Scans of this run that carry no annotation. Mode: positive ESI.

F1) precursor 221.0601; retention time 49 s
>30% | 186.090	221.056
10-30% | 176.032	180.932	185.084	193.000
<10% | 116.008	130.999	196.996	214.936

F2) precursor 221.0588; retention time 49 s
>30% | 221.062
10-30% | 116.005	186.092
<10% | 97.992	115.007	135.001	141.951	142.914	149.976	152.939	159.972	167.023	169.988	175.056	187.088	198.042	210.976	211.018	216.969

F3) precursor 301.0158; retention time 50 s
>30% | 186.090	221.060
10-30% | 187.095	219.045	222.064	223.057	301.017
<10% | 80.052	116.968	117.062	159.078	167.019	170.075	172.987	185.079	187.074	201.068	204.024	239.092	247.241	257.253	276.981

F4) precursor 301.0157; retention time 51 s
>30% | 186.093	221.060
10-30% | 185.080	222.050	223.060	301.016
<10% | 150.960	153.033	159.077	163.038	169.063	196.064	204.046	206.037	220.912	221.998	224.057	227.039	228.997	281.215	283.888

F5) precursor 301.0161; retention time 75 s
>30% | 185.084	186.090	221.060	223.057	301.019
10-30% | 222.063
<10% | 107.057	108.069	142.057	158.072	159.086	164.018	192.053	204.033	219.035	221.023

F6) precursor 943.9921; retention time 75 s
>30% | 943.986
<10% | 222.065	344.974	453.964	473.799	484.719	511.971	562.260	583.271	616.896	631.549	636.786	669.941	713.379	713.998	721.989	727.817	734.387	786.895	807.468	817.751	832.865

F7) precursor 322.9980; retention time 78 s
>30% | 243.043
10-30% | 204.783	245.050	246.979	259.023	295.840	296.907
<10% | 109.131	111.113	132.969	222.071	252.274	284.925	289.201	292.926	297.887	320.965

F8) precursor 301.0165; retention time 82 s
>30% | 186.092	221.060
10-30% | 185.083	222.066	223.055	301.016
<10% | 95.896	151.936	158.068	159.076	168.053	169.064	187.097	196.941	204.040	206.027	220.037	223.792	234.972	234.993	255.023	263.985

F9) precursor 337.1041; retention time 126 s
>30% | 337.105
10-30% | 106.032	288.085
<10% | 115.021	130.994	169.016	233.010	235.282	241.923	247.993	261.005	270.993	311.001	335.109

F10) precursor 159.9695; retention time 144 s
>30% | 97.969	131.974	159.969
10-30% | 90.015	107.951	113.959	115.986	125.003	126.965	135.946	141.016	143.103
<10% | 96.133	114.972	124.947	146.948

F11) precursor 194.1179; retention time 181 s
>30% | 194.120
10-30% | 135.049
<10% | 95.084	146.975	153.086	162.964	167.022	168.089	168.995	174.991	185.030

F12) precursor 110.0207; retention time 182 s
>30% | 87.003	96.010
10-30% | 86.008	98.017	99.014

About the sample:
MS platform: maXis
Run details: run type: blank
Project: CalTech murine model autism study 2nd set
